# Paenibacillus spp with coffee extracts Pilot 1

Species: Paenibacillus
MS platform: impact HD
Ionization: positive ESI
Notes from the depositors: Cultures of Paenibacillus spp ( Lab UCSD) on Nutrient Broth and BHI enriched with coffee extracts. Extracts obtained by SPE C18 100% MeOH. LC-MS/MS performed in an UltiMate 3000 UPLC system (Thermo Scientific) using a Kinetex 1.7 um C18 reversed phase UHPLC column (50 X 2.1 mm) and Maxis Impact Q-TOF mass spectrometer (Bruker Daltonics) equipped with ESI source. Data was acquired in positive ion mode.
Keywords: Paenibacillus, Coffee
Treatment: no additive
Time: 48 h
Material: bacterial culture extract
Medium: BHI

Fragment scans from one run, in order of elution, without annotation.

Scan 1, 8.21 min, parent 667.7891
ms2 <- data.frame(mzs = c(667.7882, 447.2866, 389.2422),
  intensities = c(1000, 6, 5))

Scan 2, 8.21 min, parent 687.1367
ms2 <- data.frame(mzs = c(687.1362, 667.7886, 667.4539, 685.4374, 668.1226, 668.4586, 668.7919),
  intensities = c(1000, 443, 425, 417, 250, 109, 33))

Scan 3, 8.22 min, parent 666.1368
ms2 <- data.frame(mzs = c(662.7803, 447.2879, 409.2596, 496.3237, 117.0593, 438.2797, 389.2435, 663.1168, 380.2357, 467.3044, 505.3325, 525.3470, 186.1001, 621.4182, 563.3731, 175.1080, 313.1854, 663.4401, 554.3681, 438.7815, 648.4421, 648.1062, 467.8078, 429.2776),
  intensities = c(1000, 931, 896, 808, 742, 724, 699, 626, 609, 595, 583, 567, 537, 427, 425, 419, 405, 385, 384, 377, 375, 360, 350, 336))

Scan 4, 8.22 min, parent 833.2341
ms2 <- data.frame(mzs = c(833.2334, 685.4353, 813.5439, 667.4531, 686.4404, 813.2922, 809.2148, 809.5427, 784.5318, 814.2172, 813.8826, 784.2022, 808.8805, 667.7887, 686.7953, 809.8813, 813.7964, 813.0352, 791.5350, 784.8662, 791.2806, 779.8663, 668.1279, 687.4638, 780.1976, 830.2020, 830.0212, 830.5280),
  intensities = c(1000, 142, 63, 59, 50, 43, 43, 39, 38, 36, 32, 31, 31, 31, 30, 30, 29, 29, 27, 26, 26, 23, 22, 21, 19, 18, 17, 17))

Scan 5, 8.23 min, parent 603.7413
ms2 <- data.frame(mzs = c(603.7407, 519.2562, 157.0943, 520.2626, 601.5272, 589.3888, 172.9542, 240.9487, 104.9600, 186.9701, 64.9375),
  intensities = c(1000, 48, 27, 16, 14, 11, 6, 6, 6, 6, 5))

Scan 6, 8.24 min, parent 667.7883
ms2 <- data.frame(mzs = c(667.7881, 389.2413, 409.2582, 117.0591, 447.2875),
  intensities = c(1000, 5, 5, 5, 5))

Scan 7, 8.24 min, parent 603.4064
ms2 <- data.frame(mzs = c(603.4062, 519.2545, 157.0961, 601.5640, 589.3914, 520.2581, 172.9551, 589.7274, 600.4058, 186.9734, 601.4620, 590.3947),
  intensities = c(1000, 30, 10, 10, 9, 9, 8, 7, 6, 6, 6, 6))

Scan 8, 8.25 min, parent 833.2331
ms2 <- data.frame(mzs = c(833.2330, 685.4377, 686.4387, 809.2085, 808.8815, 813.5468, 687.4496, 687.1329, 668.1218, 784.5328, 686.8001, 784.8654, 809.5417, 813.8840, 791.2757, 784.2017, 667.4579, 813.2895, 809.8843, 667.7865, 830.0279, 817.0403, 829.5338, 791.0273, 779.8552, 813.7946, 816.7960, 830.2076),
  intensities = c(1000, 302, 130, 50, 44, 42, 38, 38, 36, 35, 34, 32, 31, 29, 29, 29, 28, 27, 24, 22, 21, 21, 20, 20, 19, 19, 18, 18))

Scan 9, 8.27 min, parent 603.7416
ms2 <- data.frame(mzs = c(603.7411, 519.2585, 520.2618, 590.0589, 172.9563, 371.2286, 601.5275, 601.5626, 215.1401, 589.7170, 600.4043, 254.9682, 601.4529, 429.2648),
  intensities = c(1000, 33, 25, 10, 10, 9, 9, 7, 6, 6, 6, 5, 5, 5))

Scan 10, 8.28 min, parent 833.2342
ms2 <- data.frame(mzs = c(833.2323, 685.4368, 686.4412, 809.2132, 687.4542, 813.5458, 784.5316, 667.4515, 784.8685, 813.2901, 686.7952, 791.5347, 791.2763, 808.8796, 784.1948, 813.8822, 791.7775, 668.1247, 809.5524, 829.5335, 780.5316, 779.8652, 830.0265, 687.1323, 667.7875, 802.2852, 830.2078, 813.0430),
  intensities = c(1000, 518, 242, 65, 57, 50, 40, 39, 39, 37, 36, 36, 34, 33, 33, 32, 31, 28, 25, 25, 24, 24, 23, 23, 22, 22, 22, 21))

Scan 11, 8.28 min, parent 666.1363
ms2 <- data.frame(mzs = c(662.7778, 663.1132, 495.2621, 447.2885, 389.2424, 438.2801, 409.2603, 607.3893, 380.2361, 496.3224, 117.0592, 505.3332, 551.3256, 467.3042, 663.4506, 662.4391, 621.4114, 175.1077, 563.3776, 552.3286, 554.3714, 186.1014, 157.0758, 496.2599, 80.9938, 496.8251),
  intensities = c(1000, 711, 704, 536, 498, 457, 449, 441, 435, 435, 429, 423, 408, 386, 357, 332, 330, 324, 313, 261, 253, 249, 231, 228, 227, 217))

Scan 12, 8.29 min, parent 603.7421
ms2 <- data.frame(mzs = c(603.7408, 519.2585, 520.2611, 600.4114, 601.5464, 600.0710, 157.0963, 589.3812, 172.9524, 273.1867, 191.0082, 104.9596, 371.2297, 115.0434, 601.4628, 240.9445, 206.1192, 581.3741),
  intensities = c(1000, 37, 17, 15, 15, 14, 13, 11, 10, 8, 7, 7, 6, 6, 6, 6, 6, 6))

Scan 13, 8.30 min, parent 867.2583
ms2 <- data.frame(mzs = c(867.2570, 865.6044, 865.1052, 864.5948, 818.5580, 818.8901, 818.2262, 847.5754, 848.2427, 686.8005, 864.3213, 813.5500, 847.8985, 827.7978, 687.1328, 819.2263, 809.2176, 667.4564, 687.4683, 813.8798, 828.0573, 848.5750, 808.8795, 843.2377, 667.7909, 843.5721, 842.9038, 803.5436),
  intensities = c(1000, 147, 99, 87, 79, 63, 58, 32, 31, 30, 29, 27, 25, 22, 20, 19, 19, 18, 18, 17, 17, 17, 17, 16, 16, 16, 14, 13))

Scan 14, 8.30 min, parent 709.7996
ms2 <- data.frame(mzs = c(687.1363, 686.8017, 687.4708, 706.4834, 706.8179, 706.1496, 687.8051, 707.1516, 686.4640, 686.1298, 667.4556, 667.7887, 707.4824, 688.1384, 668.1244, 707.2217),
  intensities = c(1000, 992, 597, 548, 395, 291, 281, 195, 184, 167, 121, 119, 96, 84, 58, 44))

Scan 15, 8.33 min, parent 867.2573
ms2 <- data.frame(mzs = c(867.2568, 865.6083, 864.5967, 865.1031, 818.5544, 818.8951, 818.2252, 847.9097, 847.5779, 843.2321, 819.2243, 808.8755, 864.8304, 842.9001, 813.8790, 843.5753, 828.3009, 809.2151, 687.1407, 864.3191, 685.4352, 827.5460, 828.5610, 813.5361, 850.0646, 863.2467, 864.0759, 827.7993),
  intensities = c(1000, 138, 92, 81, 65, 53, 44, 30, 26, 24, 22, 21, 20, 20, 19, 18, 17, 16, 16, 16, 15, 15, 15, 14, 14, 14, 14, 14))

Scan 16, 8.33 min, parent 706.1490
ms2 <- data.frame(mzs = c(706.1486, 686.8011, 687.1358, 687.4712, 687.8050, 686.4648, 686.1283, 702.4811, 703.9664, 703.7188, 688.1393, 702.8130, 703.4688, 704.2187, 607.3912, 702.1463, 663.4531),
  intensities = c(1000, 905, 885, 571, 216, 138, 110, 81, 79, 78, 69, 55, 55, 51, 42, 38, 38))

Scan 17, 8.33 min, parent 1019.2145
ms2 <- data.frame(mzs = c(1019.2166, 1017.7051, 990.1904, 989.6957, 964.9882, 964.6503, 990.6954, 964.3224, 998.6762, 175.1080, 999.0090, 965.3233, 915.9532, 965.6543, 916.2894, 901.6073, 900.9467, 117.0599, 949.9776, 999.3463, 893.6205, 998.3434, 991.1992, 894.1197, 935.6353, 686.7994, 935.3032, 915.6237),
  intensities = c(1000, 117, 71, 61, 35, 35, 28, 21, 20, 16, 15, 15, 13, 13, 12, 11, 10, 10, 10, 10, 9, 9, 9, 9, 8, 8, 8, 8))

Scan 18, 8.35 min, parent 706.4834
ms2 <- data.frame(mzs = c(706.4833, 686.8008, 687.1354, 687.4700, 687.8043, 686.4639, 686.1306, 688.1409, 703.4649, 703.7180, 704.2166, 703.9661),
  intensities = c(1000, 913, 892, 509, 211, 108, 82, 69, 52, 49, 48, 38))

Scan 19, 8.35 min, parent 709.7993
ms2 <- data.frame(mzs = c(687.1359, 686.8011, 706.4834, 706.8180, 687.4702, 706.1487, 707.1532, 687.8047, 707.4818, 688.1396, 686.1296, 686.4658, 707.2223, 706.9703, 667.4536, 707.8195, 667.7909),
  intensities = c(1000, 956, 886, 690, 601, 426, 311, 265, 152, 105, 98, 82, 64, 51, 44, 44, 43))

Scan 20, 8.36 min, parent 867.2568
ms2 <- data.frame(mzs = c(867.2565, 865.6089, 864.5876, 818.5573, 865.0991, 818.2250, 818.8929, 687.1365, 847.9142, 843.2366, 819.2305, 847.5713, 842.9044, 864.3199, 837.5646, 686.7947, 827.7983, 819.5633, 828.0448, 687.4619, 838.2396, 813.8913, 843.5681, 864.8181, 827.5468, 685.4334, 837.9025, 809.2094),
  intensities = c(1000, 164, 76, 71, 64, 55, 48, 38, 33, 30, 29, 28, 25, 24, 24, 24, 23, 20, 20, 19, 19, 18, 18, 16, 16, 16, 16, 15))

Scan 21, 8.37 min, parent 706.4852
ms2 <- data.frame(mzs = c(706.4859, 686.8037, 687.1382, 687.4727, 687.8055, 686.4678, 686.1306, 688.1395),
  intensities = c(1000, 713, 704, 385, 167, 69, 57, 56))

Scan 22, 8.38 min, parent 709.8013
ms2 <- data.frame(mzs = c(706.4861, 687.1381, 686.8038, 706.8200, 687.4724, 706.1511, 707.1545, 687.8077, 707.4850, 688.1404, 686.4665, 686.1325, 707.2230, 707.8223),
  intensities = c(1000, 873, 821, 706, 528, 492, 334, 225, 143, 100, 77, 60, 52, 41))

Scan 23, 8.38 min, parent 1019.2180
ms2 <- data.frame(mzs = c(1019.2169, 1017.7059, 964.6593, 989.6960, 990.1938, 964.9868, 965.3217, 998.6719, 964.3163, 998.3519, 935.2975, 999.0070, 990.7031, 175.1090, 999.3470, 965.6573, 186.0997, 117.0590, 915.9573, 916.2957, 999.6898, 900.9434, 935.6434, 934.9677, 867.2621, 901.6187, 935.9733, 949.9731),
  intensities = c(1000, 59, 27, 26, 20, 17, 13, 12, 12, 11, 10, 9, 9, 9, 9, 8, 8, 8, 7, 7, 7, 6, 6, 6, 6, 6, 6, 5))

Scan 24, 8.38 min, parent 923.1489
ms2 <- data.frame(mzs = c(923.1476, 901.2812, 920.6303, 901.6156, 900.9464, 920.9678, 867.5919, 867.2595, 920.2939, 901.9524, 866.9243, 921.2963, 893.6225, 867.9255, 921.6267, 894.1249, 902.2825, 685.4396, 157.0969, 868.2642, 894.6230, 871.9333, 852.5800, 686.8004, 852.9197, 215.1444, 687.4667, 868.5929),
  intensities = c(1000, 109, 102, 90, 76, 73, 70, 67, 57, 54, 48, 46, 40, 35, 33, 31, 25, 21, 21, 17, 15, 13, 12, 11, 11, 10, 10, 9))

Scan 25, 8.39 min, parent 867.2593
ms2 <- data.frame(mzs = c(867.2579, 865.6074, 818.5595, 818.2176, 864.5958, 865.1049, 818.8945, 686.8007, 687.1345, 819.2278, 843.2364, 864.3265, 838.2437, 687.4674, 685.4371, 827.8048, 864.0790, 813.8889, 864.8302, 847.5743, 842.8987, 686.4388, 843.9085, 827.5458, 706.1491, 803.8839, 750.5069, 813.5573),
  intensities = c(1000, 163, 83, 56, 52, 49, 46, 39, 38, 34, 34, 30, 28, 27, 26, 26, 24, 23, 23, 23, 20, 19, 19, 18, 16, 15, 15, 14))

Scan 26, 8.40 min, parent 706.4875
ms2 <- data.frame(mzs = c(706.4874, 687.1393, 686.8051, 687.4740, 687.8081, 688.1447, 686.4669, 686.1321, 607.3939),
  intensities = c(1000, 571, 563, 327, 147, 47, 33, 28, 23))

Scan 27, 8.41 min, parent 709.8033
ms2 <- data.frame(mzs = c(706.4873, 706.8218, 687.1396, 686.8051, 706.1525, 687.4735, 707.1558, 687.8084, 707.4874, 688.1445, 707.2250),
  intensities = c(1000, 752, 706, 665, 469, 433, 356, 216, 150, 75, 45))

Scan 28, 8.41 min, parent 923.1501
ms2 <- data.frame(mzs = c(923.1497, 920.6328, 920.9651, 901.2832, 901.6168, 920.2947, 921.2974, 900.9501, 867.2582, 901.9504, 866.9255, 921.6328, 867.5926, 902.2867, 157.0964, 893.6255, 867.9277, 685.4400, 871.9288, 868.2643, 872.2661, 852.5825, 902.6144, 894.1276, 871.5973, 687.4725, 687.1384, 852.9193),
  intensities = c(1000, 91, 86, 80, 76, 60, 57, 54, 52, 51, 38, 36, 33, 24, 21, 20, 19, 15, 13, 11, 10, 10, 10, 9, 8, 7, 7, 7))

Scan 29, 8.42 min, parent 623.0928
ms2 <- data.frame(mzs = c(623.0918, 621.4240, 609.0721, 157.0962, 608.7458, 115.0425, 540.0135, 371.2368, 172.9568, 619.7550, 603.4092, 609.4110, 477.9981, 558.0244, 604.0814),
  intensities = c(1000, 24, 14, 12, 12, 11, 11, 9, 9, 8, 7, 7, 6, 6, 6))

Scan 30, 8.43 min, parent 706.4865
ms2 <- data.frame(mzs = c(706.4864, 687.1390, 686.8047, 687.4734, 687.8068, 688.1412),
  intensities = c(1000, 502, 486, 314, 121, 33))

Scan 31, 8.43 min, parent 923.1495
ms2 <- data.frame(mzs = c(923.1489, 920.6315, 901.2812, 920.9671, 920.2958, 901.6171, 900.9485, 921.2964, 867.2610, 867.5918, 901.9526, 866.9255, 921.6268, 902.2863, 157.0957, 685.4424, 867.9294, 852.5867, 902.6182, 871.9313, 686.4410, 894.1302, 687.1333, 893.6213, 872.2665, 177.0948, 852.9275, 868.2632),
  intensities = c(1000, 102, 89, 87, 73, 66, 58, 53, 43, 39, 37, 28, 28, 19, 18, 15, 14, 12, 11, 9, 9, 8, 8, 8, 7, 7, 7, 7))

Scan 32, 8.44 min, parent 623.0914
ms2 <- data.frame(mzs = c(623.0909, 621.4200, 157.0951, 429.2769, 540.0107, 371.2361),
  intensities = c(1000, 21, 19, 10, 8, 8))

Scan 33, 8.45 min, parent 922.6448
ms2 <- data.frame(mzs = c(922.6451, 920.6296, 920.9609, 901.2816, 901.6167, 920.2961, 900.9460, 901.9487, 867.2585, 902.2811, 157.0965, 867.5881, 866.9236, 867.9270, 685.4362, 687.1390, 852.9164, 871.5945, 852.5833, 177.0949, 206.1180, 868.2636, 871.9315, 686.8009, 852.2540, 902.6143, 99.0468, 686.4417),
  intensities = c(1000, 116, 92, 82, 75, 70, 51, 38, 36, 27, 25, 25, 20, 16, 12, 10, 8, 8, 8, 8, 8, 7, 7, 6, 6, 6, 6, 5))

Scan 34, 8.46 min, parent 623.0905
ms2 <- data.frame(mzs = c(623.0889, 621.4202, 157.0981, 429.2744, 608.7350, 371.2267, 99.0448, 540.0023, 609.4185, 235.1422),
  intensities = c(1000, 20, 17, 9, 8, 7, 6, 6, 6, 5))

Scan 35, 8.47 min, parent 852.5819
ms2 <- data.frame(mzs = c(852.5814, 685.4363, 686.4410, 687.4595, 687.1370, 686.8003, 828.8978, 803.8867, 828.5551, 828.2265, 832.8954, 706.1474, 833.2316, 706.8145, 833.5589, 803.5521, 799.5444, 804.2168, 829.2302, 186.9719, 706.4819, 848.9001, 791.5180, 816.7872, 806.2893, 806.0488, 850.5835, 798.8694),
  intensities = c(1000, 457, 224, 54, 53, 52, 47, 39, 37, 33, 29, 29, 28, 28, 27, 25, 25, 25, 25, 24, 23, 22, 21, 21, 20, 20, 19, 19))

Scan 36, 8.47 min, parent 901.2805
ms2 <- data.frame(mzs = c(901.2805, 852.5811, 852.2455, 852.9147, 240.9484, 172.9550, 853.2516, 685.4414, 686.8039, 687.1336, 837.8967, 706.4872, 706.1503, 872.2641, 158.9389, 818.5579, 853.5787, 898.5904, 843.2442, 838.2333, 842.8948, 872.6064, 864.5912, 837.5632, 898.1189, 816.7963, 898.8881, 881.9230),
  intensities = c(1000, 107, 95, 93, 84, 79, 69, 45, 31, 31, 28, 25, 24, 21, 21, 21, 20, 20, 20, 20, 19, 19, 18, 18, 17, 17, 17, 17))

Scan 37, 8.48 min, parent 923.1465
ms2 <- data.frame(mzs = c(923.1461, 920.6265, 920.9626, 901.2819, 920.2930, 901.6148, 921.2977, 900.9428, 901.9484, 867.2557, 921.6312, 867.5899, 157.0967, 902.2816, 866.9246, 685.4387, 867.9325, 686.7980, 871.5953, 871.9335, 852.9178, 902.6282, 99.0464, 906.2842, 852.5822, 686.4423, 872.2615, 687.4657),
  intensities = c(1000, 115, 101, 79, 77, 55, 51, 48, 34, 25, 22, 21, 20, 18, 17, 12, 12, 10, 9, 8, 8, 7, 6, 6, 6, 6, 6, 6))

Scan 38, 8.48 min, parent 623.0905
ms2 <- data.frame(mzs = c(623.0891, 621.4211, 157.0944, 429.2709, 371.2324, 255.1376, 619.7580, 608.7328, 539.9978, 80.9950, 541.0057, 99.0464, 609.0664),
  intensities = c(1000, 18, 18, 9, 9, 8, 8, 8, 7, 7, 6, 6, 6))

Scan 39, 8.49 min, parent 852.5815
ms2 <- data.frame(mzs = c(852.5816, 685.4384, 686.4426, 687.1363, 686.7997, 687.4611, 828.5596, 828.2250, 803.8846, 833.2281, 706.4788, 791.5322, 799.2141, 706.1456, 806.0442, 832.8968, 816.7998, 817.0439, 706.8237, 829.2219, 798.8730, 828.9024, 803.5472, 186.9714, 816.5413, 849.8975, 833.5753, 804.2155),
  intensities = c(1000, 434, 188, 65, 60, 52, 46, 42, 40, 39, 37, 36, 35, 35, 34, 32, 29, 29, 26, 26, 25, 25, 25, 24, 23, 23, 22, 22))

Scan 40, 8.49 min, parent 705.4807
ms2 <- data.frame(mzs = c(687.1362, 686.8024, 705.4770, 687.4711, 687.8053, 702.1461, 701.8127, 702.4822, 688.1431),
  intensities = c(1000, 949, 721, 510, 184, 128, 70, 53, 41))

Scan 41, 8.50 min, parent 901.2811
ms2 <- data.frame(mzs = c(901.2808, 852.5803, 240.9482, 852.9149, 852.2481, 853.2532, 172.9552, 687.1360, 686.8003, 871.5937, 843.2365, 853.5731, 872.2638, 898.3707, 837.9077, 706.1487, 882.2600, 872.5929, 818.2178, 706.8222, 687.8068, 838.2377, 842.9050, 871.9222, 818.5645, 877.2750, 847.9013, 706.4822),
  intensities = c(1000, 117, 103, 100, 81, 55, 50, 43, 39, 32, 32, 26, 26, 26, 25, 25, 24, 23, 23, 23, 22, 21, 21, 21, 20, 20, 19, 18))

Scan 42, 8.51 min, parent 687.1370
ms2 <- data.frame(mzs = c(685.4373, 687.1362),
  intensities = c(1000, 988))

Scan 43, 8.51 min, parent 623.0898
ms2 <- data.frame(mzs = c(623.0891, 157.0951, 621.4188, 540.0011, 609.4089, 608.7344, 115.0433, 619.6654, 172.9555, 619.4273, 104.9587, 619.7554),
  intensities = c(1000, 28, 16, 15, 13, 10, 8, 8, 7, 6, 6, 6))

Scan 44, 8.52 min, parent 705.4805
ms2 <- data.frame(mzs = c(687.1357, 686.8023, 705.4770, 687.4708, 687.8058, 702.1476, 688.1409, 701.8088, 702.4811),
  intensities = c(1000, 948, 810, 494, 179, 99, 65, 58, 54))

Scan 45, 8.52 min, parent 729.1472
ms2 <- data.frame(mzs = c(685.4366, 686.4414, 706.1489, 706.4829, 706.8165, 725.8306, 726.1657, 707.1526, 687.4485, 725.4938, 687.1360, 686.8010, 705.8115, 705.4775, 726.4982, 707.4836),
  intensities = c(1000, 536, 518, 500, 329, 212, 182, 163, 135, 116, 108, 105, 101, 94, 78, 64))

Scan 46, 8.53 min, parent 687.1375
ms2 <- data.frame(mzs = c(687.1375, 685.4382),
  intensities = c(1000, 621))

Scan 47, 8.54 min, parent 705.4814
ms2 <- data.frame(mzs = c(705.4771, 687.1363, 686.8024, 687.4717, 687.8043, 702.1445, 688.1398, 701.8117, 702.4794, 447.2874, 467.3034),
  intensities = c(1000, 923, 877, 498, 188, 75, 67, 57, 50, 43, 40))

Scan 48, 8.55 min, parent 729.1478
ms2 <- data.frame(mzs = c(685.4382, 706.4845, 706.1495, 706.8190, 686.4413, 725.8324, 726.1663, 725.4963, 707.1541, 726.4998, 705.8113, 705.4791, 687.4528, 687.1368, 686.8044, 707.4885, 726.8369),
  intensities = c(1000, 789, 788, 516, 497, 434, 327, 257, 238, 159, 156, 141, 132, 127, 117, 94, 60))

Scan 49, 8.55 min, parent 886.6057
ms2 <- data.frame(mzs = c(886.6053, 838.2377, 837.9081, 837.5731, 867.2572, 828.5638, 867.5930, 838.5758, 842.8186, 866.9196, 828.2291, 706.4826, 862.5834, 687.1376, 706.1479, 862.2545, 707.1473, 842.3148, 867.9272, 687.4674, 769.5282, 883.5749, 862.9160, 833.2345, 856.9194, 706.8203, 833.5695, 686.8179),
  intensities = c(1000, 69, 51, 47, 44, 37, 36, 33, 30, 28, 26, 25, 24, 23, 22, 22, 22, 20, 19, 19, 18, 18, 18, 17, 17, 16, 16, 15))

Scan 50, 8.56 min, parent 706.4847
ms2 <- data.frame(mzs = c(706.4844, 686.8021, 687.1368, 687.4716, 687.8056, 688.1382, 438.2838),
  intensities = c(1000, 138, 130, 79, 32, 11, 6))

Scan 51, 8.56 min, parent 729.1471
ms2 <- data.frame(mzs = c(685.4374, 706.4839, 706.1490, 725.8315, 706.8178, 686.4411, 726.1653, 725.4957, 707.1541, 726.4998, 705.8113, 705.4780, 687.4526, 707.4859, 687.1366, 686.8004, 726.8356),
  intensities = c(1000, 981, 967, 640, 638, 527, 515, 354, 278, 249, 153, 137, 125, 116, 113, 107, 94))
